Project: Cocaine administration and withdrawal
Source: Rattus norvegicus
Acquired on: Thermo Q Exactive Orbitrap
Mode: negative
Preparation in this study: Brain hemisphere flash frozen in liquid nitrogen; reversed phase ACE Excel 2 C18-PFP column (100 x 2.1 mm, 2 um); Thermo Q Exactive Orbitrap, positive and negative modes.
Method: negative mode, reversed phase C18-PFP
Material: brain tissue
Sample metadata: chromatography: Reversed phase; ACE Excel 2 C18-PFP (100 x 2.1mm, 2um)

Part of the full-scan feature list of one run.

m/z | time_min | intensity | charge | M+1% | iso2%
433.3 | 5.57 | 1.8e4 | - | - | -
658.9 | 5.57 | 1.7e4 | - | - | -
700.5 | 5.57 | 1.7e4 | - | - | -
931.1 | 5.57 | 1.6e4 | - | - | -
482.1 | 5.57 | 1.5e4 | - | - | -
705.0 | 5.57 | 1.3e4 | - | - | -
944.4 | 5.57 | 1.3e4 | - | - | -
881.1 | 5.57 | 1.2e4 | - | - | -
593.2 | 5.57 | 1.2e4 | - | - | -
764.4 | 5.57 | 1.1e4 | - | - | -
755.5 | 5.57 | 9.8e3 | - | - | -
374.3 | 5.57 | 8.1e3 | - | - | -
679.0 | 5.57 | 7.7e3 | - | - | -
409.3 | 5.58 | 4.7e4 | 1 | 27 | -
976.5 | 5.58 | 4.6e4 | - | - | -
649.8 | 5.58 | 3.5e4 | - | - | -
964.9 | 5.58 | 3.1e4 | - | - | -
347.3 | 5.58 | 3.1e4 | - | - | -
213.1 | 5.58 | 2.9e4 | - | - | -
640.7 | 5.58 | 2.8e4 | - | - | -
724.7 | 5.58 | 2.4e4 | - | - | -
993.5 | 5.58 | 2.2e4 | - | - | -
519.6 | 5.58 | 2.1e4 | - | - | -
541.9 | 5.58 | 2.1e4 | - | - | -
439.3 | 5.58 | 2.0e4 | - | - | -
997.7 | 5.58 | 2.0e4 | - | - | -
595.5 | 5.58 | 1.7e4 | - | - | -
751.5 | 5.58 | 1.7e4 | - | - | -
239.2 | 5.58 | 1.6e4 | - | - | -
551.6 | 5.58 | 1.4e4 | - | - | -
558.7 | 5.58 | 1.1e4 | - | - | -
720.8 | 5.58 | 9.8e3 | - | - | -
774.8 | 5.58 | 8.5e3 | - | - | -
648.7 | 5.58 | 4.3e4 | - | - | -
665.5 | 5.58 | 4.1e4 | - | - | -
416.1 | 5.58 | 4.0e4 | - | - | -
431.2 | 5.58 | 3.8e4 | - | - | -
415.1 | 5.58 | 3.0e4 | - | - | -
556.0 | 5.58 | 2.5e4 | - | - | -
718.7 | 5.58 | 2.1e4 | - | - | -
373.3 | 5.58 | 1.8e4 | - | - | -
402.5 | 5.58 | 1.6e4 | - | - | -
710.5 | 5.58 | 1.6e4 | - | - | -
534.4 | 5.58 | 1.5e4 | - | - | -
277.4 | 5.58 | 1.4e4 | - | - | -
550.3 | 5.58 | 1.3e4 | - | - | -
360.8 | 5.58 | 1.3e4 | - | - | -
650.7 | 5.59 | 3.5e4 | 1 | 65 | -
878.2 | 5.59 | 2.3e4 | - | - | -
924.2 | 5.59 | 1.9e4 | - | - | -
596.4 | 5.59 | 1.9e4 | - | - | -
423.3 | 5.59 | 1.8e4 | - | - | -
909.3 | 5.59 | 1.5e4 | - | - | -
304.3 | 5.59 | 1.5e4 | - | - | -
666.8 | 5.59 | 1.4e4 | - | - | -
84.9 | 5.59 | 1.2e4 | - | - | -
599.2 | 5.60 | 4.2e4 | - | - | -
351.2 | 5.60 | 3.9e4 | - | - | -
928.5 | 5.60 | 3.3e4 | - | - | -
583.1 | 5.60 | 2.7e4 | - | - | -
535.6 | 5.60 | 1.6e4 | - | - | -
551.2 | 5.60 | 1.3e4 | - | - | -
750.1 | 5.60 | 1.2e4 | - | - | -
752.5 | 5.60 | 1.2e4 | - | - | -
776.6 | 5.61 | 4.6e4 | - | - | -
474.3 | 5.61 | 3.4e4 | - | - | -
227.3 | 5.61 | 3.0e4 | - | - | -
375.0 | 5.61 | 2.8e4 | - | - | -
377.1 | 5.61 | 2.6e4 | - | - | -
337.2 | 5.61 | 2.4e4 | - | - | -
539.6 | 5.61 | 2.4e4 | - | - | -
631.7 | 5.61 | 1.9e4 | - | - | -
570.7 | 5.61 | 1.8e4 | - | - | -
598.0 | 5.61 | 1.5e4 | - | - | -
994.5 | 5.61 | 1.5e4 | - | - | -
278.2 | 5.61 | 1.4e4 | - | - | -
370.3 | 5.61 | 1.3e4 | - | - | -
606.3 | 5.61 | 3.9e4 | - | - | -
231.2 | 5.61 | 3.3e4 | - | - | -
395.4 | 5.61 | 3.1e4 | - | - | -
790.6 | 5.61 | 2.7e4 | - | - | -
919.3 | 5.61 | 2.7e4 | - | - | -
700.7 | 5.61 | 2.6e4 | - | - | -
690.7 | 5.61 | 2.4e4 | - | - | -
121.1 | 5.61 | 2.2e4 | - | - | -
537.5 | 5.61 | 2.0e4 | - | - | -
797.6 | 5.61 | 1.5e4 | - | - | -
935.6 | 5.61 | 1.4e4 | - | - | -
411.4 | 5.61 | 1.0e4 | - | - | -
127.1 | 5.61 | 6.1e3 | - | - | -
526.3 | 5.62 | 4.6e4 | - | - | -
397.2 | 5.62 | 4.3e4 | - | - | -
800.4 | 5.62 | 4.0e4 | - | - | -
632.9 | 5.62 | 3.6e4 | - | - | -
249.3 | 5.62 | 3.6e4 | - | - | -
479.4 | 5.62 | 3.5e4 | - | - | -
730.2 | 5.62 | 3.5e4 | - | - | -
836.3 | 5.62 | 2.8e4 | - | - | -
241.4 | 5.62 | 2.4e4 | - | - | -
882.5 | 5.62 | 2.1e4 | - | - | -
481.3 | 5.62 | 1.8e4 | - | - | -
818.6 | 5.62 | 1.7e4 | - | - | -
727.5 | 5.62 | 1.6e4 | - | - | -
628.5 | 5.62 | 1.3e4 | - | - | -
497.4 | 5.62 | 1.3e4 | - | - | -
927.0 | 5.62 | 1.1e4 | - | - | -
989.7 | 5.62 | 9.6e3 | - | - | -
323.3 | 5.62 | 4.0e4 | 1 | 23 | -
527.9 | 5.62 | 3.8e4 | - | - | -
213.2 | 5.62 | 2.8e4 | - | - | -
327.3 | 5.62 | 2.2e4 | - | - | -
748.6 | 5.62 | 1.5e4 | - | - | -
986.4 | 5.62 | 1.2e4 | - | - | -
840.8 | 5.62 | 1.1e4 | - | - | -
263.3 | 5.62 | 8.6e3 | - | - | -
948.9 | 5.62 | 7.9e3 | - | - | -
225.2 | 5.63 | 3.2e4 | 1 | 11 | -
316.4 | 5.63 | 2.3e4 | - | - | -
893.2 | 5.63 | 1.9e4 | - | - | -
844.5 | 5.63 | 1.7e4 | - | - | -
548.3 | 5.63 | 1.3e4 | - | - | -
713.8 | 5.63 | 1.3e4 | - | - | -
746.6 | 5.63 | 9.6e3 | - | - | -
670.5 | 5.63 | 8.5e3 | - | - | -
974.5 | 5.63 | 8.5e3 | - | - | -
900.4 | 5.64 | 4.1e4 | - | - | -
954.3 | 5.64 | 2.2e4 | - | - | -
461.5 | 5.64 | 2.1e4 | - | - | -
159.0 | 5.64 | 1.4e4 | - | - | -
988.8 | 5.64 | 1.3e4 | - | - | -
942.4 | 5.64 | 1.1e4 | 1 | 95 | -
938.5 | 5.64 | 1.1e4 | - | - | -
983.6 | 5.64 | 1.0e4 | - | - | -
619.6 | 5.64 | 3.9e4 | - | - | -
884.3 | 5.64 | 3.9e4 | - | - | -
946.0 | 5.64 | 2.2e4 | - | - | -
462.5 | 5.64 | 1.5e4 | - | - | -
829.7 | 5.64 | 1.5e4 | - | - | -
640.6 | 5.64 | 1.3e4 | - | - | -
981.3 | 5.64 | 1.3e4 | - | - | -
387.2 | 5.64 | 1.3e4 | - | - | -
926.3 | 5.64 | 1.2e4 | - | - | -
910.3 | 5.64 | 1.2e4 | - | - | -
425.4 | 5.64 | 1.1e4 | - | - | -
405.4 | 5.64 | 1.1e4 | - | - | -
865.3 | 5.64 | 6.8e3 | - | - | -
677.7 | 5.64 | 6.6e3 | - | - | -
512.4 | 5.64 | 6.5e3 | - | - | -
960.5 | 5.64 | 6.4e3 | - | - | -
957.1 | 5.65 | 4.3e4 | - | - | -
914.1 | 5.65 | 3.4e4 | - | - | -
789.6 | 5.65 | 2.6e4 | - | - | -
858.5 | 5.65 | 2.4e4 | - | - | -
406.7 | 5.65 | 2.1e4 | - | - | -
916.0 | 5.65 | 2.1e4 | - | - | -
836.6 | 5.65 | 2.0e4 | 1 | 68 | -
854.5 | 5.65 | 1.9e4 | - | - | -
756.5 | 5.65 | 1.7e4 | - | - | -
928.9 | 5.65 | 1.6e4 | - | - | -
984.4 | 5.65 | 1.4e4 | - | - | -
771.4 | 5.65 | 1.3e4 | - | - | -
822.5 | 5.65 | 1.3e4 | - | - | -
725.7 | 5.65 | 1.3e4 | - | - | -
866.5 | 5.65 | 1.1e4 | - | - | -
991.3 | 5.65 | 1.0e4 | - | - | -
950.1 | 5.65 | 1.0e4 | - | - | -
978.1 | 5.65 | 1.0e4 | - | - | -
941.7 | 5.65 | 9.6e3 | - | - | -
610.8 | 5.65 | 9.0e3 | - | - | -
796.6 | 5.65 | 8.6e3 | - | - | -
211.1 | 5.65 | 7.4e3 | - | - | -
105.1 | 5.65 | 6.9e3 | - | - | -
155.1 | 5.65 | 6.5e3 | - | - | -
502.3 | 5.66 | 2.8e4 | - | - | -
641.3 | 5.66 | 2.5e4 | - | - | -
173.0 | 5.66 | 2.5e4 | - | - | -
956.1 | 5.66 | 2.0e4 | - | - | -
611.4 | 5.66 | 1.6e4 | - | - | -
980.7 | 5.66 | 1.5e4 | - | - | -
441.3 | 5.66 | 1.5e4 | - | - | -
896.2 | 5.66 | 1.4e4 | - | - | -
918.3 | 5.66 | 1.3e4 | - | - | -
938.1 | 5.66 | 1.2e4 | - | - | -
683.8 | 5.66 | 1.2e4 | - | - | -
158.1 | 5.66 | 1.1e4 | - | - | -
689.5 | 5.66 | 8.8e3 | - | - | -
669.5 | 5.66 | 8.5e3 | - | - | -
384.4 | 5.66 | 8.1e3 | - | - | -
969.4 | 5.66 | 7.8e3 | - | - | -
935.2 | 5.66 | 7.8e3 | 1 | 92 | -
264.3 | 5.66 | 7.7e3 | - | - | -
484.5 | 5.66 | 6.7e3 | - | - | -
529.1 | 5.66 | 5.9e3 | - | - | -
439.4 | 5.66 | 5.9e3 | - | - | -
385.3 | 5.66 | 5.7e3 | - | - | -
870.5 | 5.66 | 4.6e4 | - | - | -
256.4 | 5.66 | 4.2e4 | - | - | -
633.6 | 5.66 | 2.4e4 | - | - | -
583.9 | 5.66 | 2.2e4 | - | - | -
391.3 | 5.66 | 2.1e4 | - | - | -
